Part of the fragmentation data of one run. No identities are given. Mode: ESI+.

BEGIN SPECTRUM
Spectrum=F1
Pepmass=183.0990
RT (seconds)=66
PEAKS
97.9682 : 53
108.0794 : 11
112.9723 : 12
113.9652 : 31
117.9800 : 15
125.9867 : 18
139.9914 : 12
140.8490 : 13
141.9590 : 49
159.0038 : 13
159.0665 : 11
159.9690 : 56
160.9780 : 12
162.0139 : 15
164.0269 : 16
172.0363 : 11
177.9772 : 17
183.0992 : 100
END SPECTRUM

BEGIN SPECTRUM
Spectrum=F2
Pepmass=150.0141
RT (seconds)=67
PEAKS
84.9591 : 45
90.9739 : 26
95.0889 : 42
108.0422 : 49
109.0053 : 66
126.9509 : 43
127.0025 : 48
127.9115 : 55
128.0207 : 55
129.0383 : 23
132.0053 : 100
134.0202 : 41
138.0457 : 57
142.9449 : 55
146.0278 : 32
148.1352 : 25
150.0166 : 62
END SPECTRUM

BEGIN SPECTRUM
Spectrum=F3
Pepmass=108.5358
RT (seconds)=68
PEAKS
86.0062 : 54
95.0334 : 65
96.0100 : 66
97.0257 : 100
97.9483 : 20
97.9877 : 41
98.0113 : 70
98.8971 : 17
98.9485 : 33
99.0118 : 6
106.0325 : 50
107.0174 : 50
END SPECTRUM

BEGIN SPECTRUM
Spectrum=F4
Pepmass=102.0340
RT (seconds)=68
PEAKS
79.0172 : 70
79.0438 : 5
79.0756 : 16
82.0215 : 13
84.9587 : 14
88.0232 : 100
90.9226 : 3
91.0041 : 2
97.0285 : 31
100.0333 : 14
END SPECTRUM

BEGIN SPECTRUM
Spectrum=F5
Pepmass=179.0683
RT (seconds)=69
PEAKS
85.1036 : 58
90.0505 : 45
95.9747 : 40
121.0201 : 60
122.0898 : 61
133.0617 : 26
134.0681 : 27
138.9812 : 32
139.0515 : 58
139.9626 : 31
139.9862 : 29
156.9813 : 35
157.9745 : 33
159.9713 : 46
161.0594 : 100
173.0673 : 40
END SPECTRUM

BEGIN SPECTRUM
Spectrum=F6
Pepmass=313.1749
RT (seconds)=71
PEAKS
133.9713 : 41
149.0589 : 100
156.1878 : 38
173.0933 : 33
186.0257 : 33
229.9033 : 34
238.1638 : 38
239.1743 : 38
251.1744 : 47
254.0551 : 57
254.0974 : 33
254.9062 : 35
255.0840 : 37
257.9467 : 38
265.9459 : 33
270.9952 : 37
271.2604 : 48
292.1427 : 42
END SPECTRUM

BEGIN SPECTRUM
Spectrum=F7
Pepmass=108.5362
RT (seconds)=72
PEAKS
87.0041 : 96
97.0335 : 35
98.0250 : 100
99.0177 : 44
99.8583 : 56
END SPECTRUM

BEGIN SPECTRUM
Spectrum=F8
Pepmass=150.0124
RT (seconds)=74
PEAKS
84.9628 : 58
88.0080 : 48
89.0575 : 52
97.0298 : 87
104.0095 : 51
105.0340 : 100
132.0094 : 82
139.0334 : 57
146.0280 : 29
150.0163 : 53
END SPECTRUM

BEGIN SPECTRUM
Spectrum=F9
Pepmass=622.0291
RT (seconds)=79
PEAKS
101.0081 : 21
201.1129 : 20
229.9314 : 24
269.9402 : 26
271.1502 : 21
273.0590 : 23
278.9216 : 22
287.9453 : 22
309.9505 : 23
374.9803 : 22
410.3299 : 20
425.0876 : 27
437.9357 : 23
455.9880 : 23
469.4724 : 24
575.7060 : 22
607.5869 : 26
622.0279 : 100
END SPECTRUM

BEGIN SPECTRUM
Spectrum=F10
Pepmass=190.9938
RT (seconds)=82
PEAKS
81.9444 : 19
105.9649 : 20
105.9778 : 21
116.9674 : 21
121.9696 : 23
125.9875 : 20
130.0862 : 34
131.8885 : 20
139.9838 : 30
140.0128 : 25
147.0605 : 24
148.9960 : 17
149.9641 : 49
150.9631 : 20
160.0437 : 24
167.9485 : 23
167.9777 : 100
184.9059 : 23
END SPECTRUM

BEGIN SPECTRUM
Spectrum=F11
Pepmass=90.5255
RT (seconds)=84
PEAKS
79.0174 : 84
79.2208 : 9
88.0236 : 100
88.1777 : 10
END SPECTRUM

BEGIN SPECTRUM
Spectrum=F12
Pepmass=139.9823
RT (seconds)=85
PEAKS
82.0292 : 11
92.0275 : 9
95.0501 : 11
97.9937 : 16
98.9529 : 11
108.0546 : 9
110.0144 : 9
111.0721 : 13
115.9694 : 13
116.9658 : 57
118.9624 : 10
120.9790 : 10
121.9692 : 21
122.9705 : 13
123.0389 : 11
126.9576 : 14
137.1362 : 6
139.9814 : 100
END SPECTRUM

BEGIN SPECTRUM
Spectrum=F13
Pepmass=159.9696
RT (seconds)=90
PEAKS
96.9760 : 56
97.0651 : 61
97.9677 : 88
97.9880 : 44
99.0813 : 44
106.9910 : 51
109.0449 : 55
113.9630 : 89
114.9676 : 50
117.0383 : 58
131.9730 : 55
136.0536 : 76
137.9848 : 55
138.0319 : 54
141.0894 : 57
141.9576 : 93
141.9841 : 66
159.9721 : 100
END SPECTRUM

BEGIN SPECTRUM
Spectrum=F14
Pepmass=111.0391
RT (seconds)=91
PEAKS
77.9993 : 39
79.0158 : 43
82.0254 : 48
88.0259 : 55
89.0275 : 46
90.0075 : 45
91.0271 : 39
97.0299 : 100
97.9919 : 29
99.0140 : 47
106.0307 : 45
109.0283 : 43
111.0414 : 69
END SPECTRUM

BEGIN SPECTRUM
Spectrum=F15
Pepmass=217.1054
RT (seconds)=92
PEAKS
98.9864 : 16
105.1074 : 22
125.9889 : 24
129.9775 : 19
133.9285 : 18
144.0718 : 19
144.0981 : 19
158.0529 : 15
159.9935 : 15
172.0993 : 19
177.0006 : 17
181.0869 : 17
191.0082 : 18
193.9657 : 22
195.9422 : 17
198.1288 : 17
215.0176 : 17
217.1061 : 100
END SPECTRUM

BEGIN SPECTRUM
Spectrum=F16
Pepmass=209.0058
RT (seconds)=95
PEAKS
110.0145 : 60
116.0252 : 54
121.0294 : 47
122.9332 : 43
125.9829 : 70
135.0419 : 53
143.9924 : 51
149.0578 : 44
158.9789 : 38
164.0627 : 36
165.1391 : 46
166.9889 : 42
167.9563 : 51
175.0997 : 100
178.0521 : 44
185.9881 : 90
186.9688 : 37
191.0771 : 37
END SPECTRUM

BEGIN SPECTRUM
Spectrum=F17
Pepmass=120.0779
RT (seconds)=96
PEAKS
84.9566 : 66
91.9838 : 6
97.0280 : 100
97.9939 : 39
107.0322 : 83
END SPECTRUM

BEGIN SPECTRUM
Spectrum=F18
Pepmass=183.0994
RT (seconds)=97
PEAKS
88.8719 : 8
97.9680 : 27
98.9705 : 8
113.9647 : 33
131.9745 : 14
136.0258 : 11
137.1015 : 9
141.1588 : 10
141.9606 : 58
142.9594 : 12
143.9548 : 19
144.0001 : 11
158.9793 : 10
159.9693 : 59
160.9684 : 10
161.9711 : 9
165.0897 : 19
183.1007 : 100
END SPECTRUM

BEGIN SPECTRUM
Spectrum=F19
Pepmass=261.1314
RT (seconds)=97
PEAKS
97.9958 : 23
125.0942 : 20
143.9991 : 38
144.9967 : 22
153.0564 : 19
153.9876 : 19
198.0042 : 25
203.0376 : 18
203.0663 : 39
219.0007 : 17
221.0769 : 33
228.1205 : 18
239.0835 : 24
241.0643 : 23
243.0347 : 21
243.1711 : 26
250.1938 : 21
261.1310 : 100
END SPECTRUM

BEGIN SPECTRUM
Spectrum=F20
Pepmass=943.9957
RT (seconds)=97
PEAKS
250.8735 : 24
289.0738 : 25
366.8938 : 17
417.8273 : 20
504.7873 : 30
515.3618 : 17
547.7893 : 16
579.1852 : 21
661.8730 : 20
669.1973 : 23
716.1907 : 32
716.3290 : 26
736.0234 : 21
757.3576 : 28
798.2811 : 25
837.2928 : 18
840.0104 : 20
943.9967 : 100
END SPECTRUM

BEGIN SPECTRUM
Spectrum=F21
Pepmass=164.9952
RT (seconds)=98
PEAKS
87.0445 : 85
96.9613 : 33
106.0225 : 74
129.9843 : 83
134.9635 : 86
137.9922 : 91
141.9783 : 100
144.0431 : 77
146.9352 : 67
147.0292 : 79
149.9753 : 73
153.0515 : 76
163.0026 : 55
END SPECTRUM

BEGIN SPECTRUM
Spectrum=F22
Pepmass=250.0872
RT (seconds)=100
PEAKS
82.0272 : 73
87.0464 : 79
97.9919 : 68
138.9866 : 62
162.0065 : 78
172.0966 : 58
187.9871 : 54
192.9397 : 56
205.0800 : 63
207.0207 : 77
216.9723 : 54
222.0921 : 54
226.9419 : 57
232.0743 : 60
232.1561 : 54
239.0098 : 65
245.1096 : 51
250.0879 : 100
END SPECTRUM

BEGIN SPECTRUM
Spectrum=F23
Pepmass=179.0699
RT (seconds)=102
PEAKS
84.9573 : 35
101.9495 : 48
113.9657 : 44
115.9781 : 38
132.0917 : 26
143.1068 : 39
143.9984 : 31
149.9655 : 31
150.0093 : 40
157.9653 : 27
157.9928 : 28
160.0285 : 41
161.0594 : 100
162.0039 : 39
162.9974 : 21
163.9965 : 39
164.9935 : 29
169.0920 : 38
END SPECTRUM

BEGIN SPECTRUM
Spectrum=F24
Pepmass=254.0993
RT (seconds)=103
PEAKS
87.0424 : 47
89.0592 : 37
93.0774 : 48
131.0788 : 33
158.0599 : 43
172.0996 : 80
177.1086 : 29
195.0770 : 27
210.0375 : 35
210.9837 : 27
215.1131 : 40
217.1152 : 34
219.2061 : 33
237.1337 : 28
239.1485 : 100
246.9426 : 40
249.0403 : 29
254.1001 : 28
END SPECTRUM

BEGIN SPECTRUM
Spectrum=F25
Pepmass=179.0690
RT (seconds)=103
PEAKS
81.0736 : 34
93.0659 : 6
105.0337 : 24
115.9843 : 16
117.0122 : 26
117.9777 : 18
132.0046 : 39
139.9654 : 27
139.9818 : 27
141.9600 : 32
148.0431 : 36
151.0213 : 30
156.9894 : 19
161.0589 : 100
167.0734 : 14
167.9724 : 37
169.0193 : 22
175.9858 : 27
END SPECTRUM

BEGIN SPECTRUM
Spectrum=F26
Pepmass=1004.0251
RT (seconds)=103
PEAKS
209.1107 : 34
384.9709 : 37
390.4633 : 39
423.8994 : 39
538.5346 : 28
614.3090 : 36
732.3098 : 31
770.8642 : 30
788.3895 : 30
794.8953 : 34
807.9757 : 30
813.7901 : 28
907.6237 : 35
928.3393 : 32
943.9849 : 100
944.9844 : 39
994.8400 : 32
1002.4738 : 30
END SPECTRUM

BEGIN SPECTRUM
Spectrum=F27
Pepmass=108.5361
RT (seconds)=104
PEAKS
88.0190 : 88
96.0081 : 21
97.0277 : 76
98.0153 : 14
98.9248 : 50
99.9240 : 51
106.0325 : 100
END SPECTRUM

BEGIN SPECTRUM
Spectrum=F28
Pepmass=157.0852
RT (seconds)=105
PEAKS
83.0457 : 71
106.9949 : 59
116.9735 : 24
121.0620 : 56
125.0027 : 100
126.9710 : 51
128.9930 : 56
136.0625 : 49
138.9558 : 33
139.9805 : 58
140.0713 : 56
140.8441 : 6
155.0623 : 74
157.0827 : 78
END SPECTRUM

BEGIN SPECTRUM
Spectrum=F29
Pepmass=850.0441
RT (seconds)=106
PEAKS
299.9257 : 31
369.8576 : 28
391.9377 : 27
406.8490 : 27
513.8357 : 28
559.0876 : 26
627.9608 : 27
642.0376 : 28
676.9787 : 26
697.7816 : 26
711.0260 : 23
771.1508 : 30
771.5539 : 32
781.9490 : 24
807.9982 : 100
808.9946 : 29
811.0186 : 26
850.0467 : 49
END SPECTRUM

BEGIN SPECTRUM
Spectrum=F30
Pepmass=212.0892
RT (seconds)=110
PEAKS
107.0831 : 32
125.9841 : 100
136.0785 : 42
139.9769 : 30
143.9942 : 33
144.9721 : 27
146.9393 : 41
149.0605 : 25
160.0480 : 29
160.0656 : 47
162.0159 : 46
169.0164 : 33
171.9732 : 24
171.9915 : 32
179.9640 : 24
192.9415 : 19
195.1215 : 31
209.0672 : 34
END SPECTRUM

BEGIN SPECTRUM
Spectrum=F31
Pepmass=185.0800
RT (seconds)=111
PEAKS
84.9609 : 56
111.0805 : 73
113.9486 : 72
127.9744 : 48
128.0194 : 52
143.9980 : 89
145.0013 : 67
153.0586 : 49
154.0638 : 56
158.9612 : 47
160.0359 : 66
161.0132 : 47
162.0064 : 59
162.2037 : 40
163.1165 : 100
169.0840 : 63
180.0258 : 76
185.0800 : 49
END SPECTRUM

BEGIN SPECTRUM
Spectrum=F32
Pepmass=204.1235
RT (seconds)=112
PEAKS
87.0444 : 63
97.1022 : 75
125.0939 : 46
141.0921 : 46
143.9999 : 100
144.9859 : 61
147.0241 : 43
158.0051 : 58
162.0163 : 80
163.0023 : 46
163.9810 : 61
173.9950 : 65
176.9738 : 34
180.0205 : 29
184.9785 : 33
185.1164 : 33
188.0658 : 48
198.0038 : 41
END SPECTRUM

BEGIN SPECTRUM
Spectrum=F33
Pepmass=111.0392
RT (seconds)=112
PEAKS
79.0210 : 40
87.0045 : 39
88.0225 : 100
91.0251 : 26
96.0082 : 32
97.0286 : 50
99.0126 : 51
100.0096 : 30
102.0318 : 30
END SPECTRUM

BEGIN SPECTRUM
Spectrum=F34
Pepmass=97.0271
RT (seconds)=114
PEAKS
79.0228 : 100
87.0037 : 55
88.6864 : 7
END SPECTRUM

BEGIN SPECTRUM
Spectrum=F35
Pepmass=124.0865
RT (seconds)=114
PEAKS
79.0193 : 20
88.9506 : 81
91.0270 : 86
97.0103 : 65
100.0335 : 57
107.0095 : 5
109.0375 : 60
111.0451 : 88
112.0235 : 44
113.0232 : 73
121.0601 : 65
122.0399 : 77
124.0877 : 100
END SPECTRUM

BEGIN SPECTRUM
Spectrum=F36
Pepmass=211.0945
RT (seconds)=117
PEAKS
104.0277 : 35
106.0307 : 31
125.0608 : 17
125.9874 : 37
134.9657 : 54
142.9807 : 22
143.9933 : 28
153.0932 : 35
155.9427 : 32
162.0024 : 23
169.9774 : 28
170.1225 : 44
175.0985 : 21
187.0096 : 23
187.9815 : 34
195.1218 : 100
198.9508 : 35
200.0319 : 16
END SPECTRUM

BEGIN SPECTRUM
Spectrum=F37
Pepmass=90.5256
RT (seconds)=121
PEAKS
79.0182 : 46
81.3711 : 10
81.5241 : 23
88.0223 : 100
90.5263 : 29
END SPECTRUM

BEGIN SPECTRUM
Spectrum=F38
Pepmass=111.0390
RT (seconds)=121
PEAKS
79.0174 : 53
88.0236 : 100
89.0218 : 62
90.0244 : 54
91.0289 : 49
96.0062 : 56
97.0317 : 78
99.0127 : 96
100.0195 : 46
106.0327 : 36
109.0241 : 49
END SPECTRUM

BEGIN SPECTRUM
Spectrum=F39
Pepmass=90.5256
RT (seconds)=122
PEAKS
79.0168 : 21
79.5219 : 8
81.5201 : 33
87.7396 : 20
88.0229 : 100
88.5254 : 21
90.5250 : 75
END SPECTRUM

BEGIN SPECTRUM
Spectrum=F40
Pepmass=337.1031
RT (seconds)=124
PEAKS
162.9998 : 57
168.9987 : 41
218.0304 : 48
226.0259 : 76
241.0824 : 75
243.0188 : 65
272.9933 : 49
275.0107 : 49
286.0928 : 52
298.0628 : 65
315.1475 : 78
319.2834 : 72
320.9375 : 52
329.1999 : 52
331.2158 : 52
334.9641 : 94
335.2225 : 57
337.1062 : 100
END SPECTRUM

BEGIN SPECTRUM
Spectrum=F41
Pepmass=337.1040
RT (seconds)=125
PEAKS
143.0992 : 16
173.0833 : 17
173.1042 : 18
189.0182 : 19
205.0109 : 18
223.0107 : 21
223.0968 : 22
238.9013 : 19
250.0828 : 17
269.0324 : 23
277.0533 : 25
290.9214 : 17
291.0944 : 20
303.9677 : 27
306.8863 : 21
311.0695 : 22
325.1679 : 21
337.1038 : 100
END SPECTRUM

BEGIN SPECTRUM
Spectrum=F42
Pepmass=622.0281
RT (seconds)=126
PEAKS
207.9765 : 25
232.9048 : 23
243.9273 : 26
248.9805 : 27
251.0112 : 23
267.9411 : 25
288.1811 : 25
311.9890 : 30
334.9235 : 28
352.0490 : 27
384.8847 : 29
393.9713 : 26
399.0188 : 27
415.9625 : 23
423.9850 : 25
448.9500 : 23
543.0049 : 23
622.0342 : 100
END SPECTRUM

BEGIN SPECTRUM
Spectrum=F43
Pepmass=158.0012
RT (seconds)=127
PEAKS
97.0060 : 43
106.9639 : 38
106.9906 : 36
111.0971 : 45
112.0779 : 43
116.9799 : 43
117.0938 : 63
118.0445 : 43
121.0312 : 48
125.0026 : 44
138.9814 : 38
139.0752 : 100
139.9696 : 38
141.9622 : 38
143.0493 : 40
146.9612 : 37
147.9994 : 47
157.9998 : 37
END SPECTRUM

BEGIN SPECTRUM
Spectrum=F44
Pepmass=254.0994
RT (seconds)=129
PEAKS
87.0462 : 20
133.0850 : 20
164.1515 : 19
167.0323 : 22
172.0957 : 100
173.1070 : 21
177.1059 : 16
185.0270 : 17
196.0613 : 15
211.0299 : 17
213.0333 : 20
219.0972 : 17
219.1237 : 18
231.0329 : 18
239.1490 : 28
240.0430 : 19
245.9906 : 18
254.0979 : 55
END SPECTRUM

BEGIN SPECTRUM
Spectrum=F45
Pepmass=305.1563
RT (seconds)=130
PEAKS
100.1168 : 13
137.0499 : 15
151.0408 : 12
190.0997 : 14
196.0780 : 19
199.1726 : 17
211.1339 : 18
214.8304 : 12
217.0740 : 15
221.0704 : 14
245.0684 : 17
262.0993 : 17
275.8783 : 12
277.9062 : 22
285.9402 : 17
289.1035 : 26
303.1954 : 16
305.1577 : 100
END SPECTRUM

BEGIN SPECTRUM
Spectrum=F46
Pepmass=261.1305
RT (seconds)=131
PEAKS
109.0632 : 36
122.1010 : 34
132.9839 : 36
137.0568 : 27
148.0091 : 31
158.9935 : 32
162.0085 : 33
165.0875 : 29
181.0005 : 30
183.1359 : 31
197.0813 : 29
213.0998 : 46
214.9438 : 29
225.0296 : 36
238.0355 : 35
240.0335 : 31
242.1822 : 26
261.1304 : 100
END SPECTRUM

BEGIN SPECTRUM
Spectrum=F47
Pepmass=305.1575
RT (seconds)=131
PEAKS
79.9229 : 12
128.0687 : 15
137.0535 : 14
137.1592 : 15
161.0710 : 14
176.1387 : 15
188.1227 : 11
188.9144 : 17
205.0109 : 11
209.0616 : 13
215.0721 : 21
216.0617 : 14
222.0142 : 12
232.2097 : 15
245.0837 : 11
247.0673 : 13
256.0668 : 14
305.1560 : 100
END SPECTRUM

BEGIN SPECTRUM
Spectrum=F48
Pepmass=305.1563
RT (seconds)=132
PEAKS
95.0850 : 22
137.0267 : 19
143.0185 : 30
145.0802 : 21
183.9334 : 19
188.0221 : 17
188.0685 : 21
202.0020 : 25
225.0435 : 22
238.0778 : 29
246.0998 : 17
258.1329 : 17
263.0853 : 18
269.0785 : 23
293.0417 : 31
298.9008 : 17
303.1956 : 18
305.1574 : 100
END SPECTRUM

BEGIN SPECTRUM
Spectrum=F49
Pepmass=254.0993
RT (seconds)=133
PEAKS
87.0432 : 20
97.0628 : 16
97.1040 : 18
136.0694 : 19
150.0917 : 15
165.9086 : 17
172.0962 : 21
177.1163 : 16
194.0759 : 29
195.0296 : 15
204.9398 : 18
211.9115 : 20
214.0674 : 26
230.9934 : 18
236.1375 : 20
238.2227 : 16
239.1480 : 17
254.1015 : 100
END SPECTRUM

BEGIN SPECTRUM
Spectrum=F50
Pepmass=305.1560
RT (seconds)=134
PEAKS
140.0405 : 11
156.9744 : 10
171.1401 : 17
183.0310 : 10
196.0889 : 10
199.1662 : 10
206.9970 : 9
245.0725 : 18
259.1302 : 11
262.8657 : 9
265.0655 : 14
271.1956 : 12
276.9589 : 10
278.0851 : 11
279.0806 : 10
290.3080 : 12
303.1883 : 12
305.1564 : 100
END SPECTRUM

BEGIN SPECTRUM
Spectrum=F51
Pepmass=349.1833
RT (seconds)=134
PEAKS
98.9860 : 19
155.0647 : 23
156.8922 : 23
177.0634 : 24
179.0598 : 21
185.0810 : 49
187.1342 : 22
189.1331 : 22
195.9859 : 24
226.9920 : 27
231.0297 : 22
233.8152 : 21
267.0437 : 25
277.0582 : 26
281.9610 : 23
291.2097 : 21
310.0605 : 25
349.1834 : 100
END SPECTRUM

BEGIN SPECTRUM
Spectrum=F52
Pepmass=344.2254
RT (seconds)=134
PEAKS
105.0398 : 63
133.0833 : 70
153.0535 : 46
161.0912 : 63
163.0759 : 100
176.9312 : 50
183.0956 : 53
195.0741 : 50
198.0902 : 77
229.1178 : 55
254.0886 : 54
257.0636 : 48
285.1448 : 50
291.1894 : 50
305.0501 : 47
312.1330 : 50
327.2051 : 70
328.1836 : 54
END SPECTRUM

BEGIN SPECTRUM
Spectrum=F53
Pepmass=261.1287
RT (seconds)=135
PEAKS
76.0811 : 15
83.0365 : 15
83.0564 : 12
117.1024 : 14
132.0249 : 12
135.1154 : 14
143.0682 : 14
143.9971 : 13
201.0036 : 15
205.0392 : 16
207.0369 : 13
217.0973 : 13
225.1444 : 14
243.1390 : 18
250.0449 : 13
252.0705 : 17
256.9550 : 13
261.1305 : 100
END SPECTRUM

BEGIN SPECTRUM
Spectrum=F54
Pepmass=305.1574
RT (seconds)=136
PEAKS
137.0622 : 7
140.9670 : 7
141.0992 : 6
154.0787 : 6
173.0313 : 7
187.0910 : 7
197.0817 : 7
200.9495 : 7
217.0716 : 8
243.0002 : 6
275.1591 : 7
280.9509 : 6
282.8737 : 7
282.9138 : 6
286.1097 : 7
289.1004 : 7
303.1058 : 6
305.1587 : 100
END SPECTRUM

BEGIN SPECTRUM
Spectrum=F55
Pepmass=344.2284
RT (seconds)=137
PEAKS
123.0411 : 51
133.0874 : 66
136.1230 : 56
165.0853 : 51
179.0003 : 47
181.0468 : 100
185.0814 : 52
193.0443 : 58
197.0594 : 68
241.0763 : 53
257.0737 : 59
268.0654 : 58
277.8569 : 54
285.1118 : 57
286.0862 : 63
305.0264 : 54
320.9447 : 68
327.2036 : 52
END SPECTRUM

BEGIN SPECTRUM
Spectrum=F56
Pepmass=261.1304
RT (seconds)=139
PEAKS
91.0496 : 19
102.0597 : 17
108.0772 : 22
111.0845 : 17
113.0588 : 17
114.9758 : 23
115.0035 : 16
130.0541 : 16
143.9973 : 20
144.9939 : 16
161.0635 : 16
204.0300 : 17
210.0518 : 22
215.0897 : 17
218.9558 : 21
232.0570 : 17
242.0895 : 19
261.1320 : 100
END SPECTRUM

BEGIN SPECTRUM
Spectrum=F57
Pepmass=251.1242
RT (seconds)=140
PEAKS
83.0891 : 20
95.0849 : 21
117.0960 : 21
127.0762 : 28
138.9791 : 27
153.0535 : 30
163.0757 : 23
168.0178 : 19
175.1138 : 24
186.9901 : 14
193.0882 : 17
205.0793 : 22
208.0654 : 23
211.0356 : 18
217.1019 : 22
232.0745 : 17
241.9132 : 9
251.1237 : 100
END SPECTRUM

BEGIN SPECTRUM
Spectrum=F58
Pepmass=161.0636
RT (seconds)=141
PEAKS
84.9610 : 14
96.9417 : 22
97.9702 : 16
102.9739 : 17
114.1207 : 4
116.9759 : 18
120.9769 : 15
133.0619 : 10
137.9846 : 16
138.9888 : 14
139.0514 : 45
143.9946 : 9
144.9871 : 21
149.0077 : 11
161.0638 : 100
END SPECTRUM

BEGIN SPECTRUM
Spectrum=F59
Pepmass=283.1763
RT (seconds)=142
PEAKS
89.0607 : 52
97.1006 : 21
98.9767 : 21
123.0791 : 20
133.0867 : 35
177.1135 : 35
187.0374 : 23
206.1239 : 20
207.1413 : 19
215.0588 : 19
238.0185 : 22
255.0703 : 21
262.0234 : 19
264.0710 : 20
265.1176 : 19
270.1570 : 23
279.0789 : 23
283.1767 : 100
END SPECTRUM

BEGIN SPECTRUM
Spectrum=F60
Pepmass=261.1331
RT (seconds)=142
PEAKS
84.9594 : 10
101.0245 : 14
109.0307 : 11
180.0746 : 12
185.0983 : 13
186.1249 : 11
196.9402 : 12
203.0214 : 17
213.1214 : 13
220.9326 : 11
221.0390 : 15
228.0490 : 12
235.1440 : 13
240.0904 : 11
242.1641 : 14
242.9733 : 12
255.9506 : 11
261.1335 : 100
END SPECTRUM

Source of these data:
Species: Homo sapiens
Instrument: maXis
Preparation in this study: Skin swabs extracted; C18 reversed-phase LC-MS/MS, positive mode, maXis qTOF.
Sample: method: C18 reversed-phase, positive mode, maXis; material: skin swab
Data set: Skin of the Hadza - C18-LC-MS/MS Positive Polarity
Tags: food, honey, plants, environment
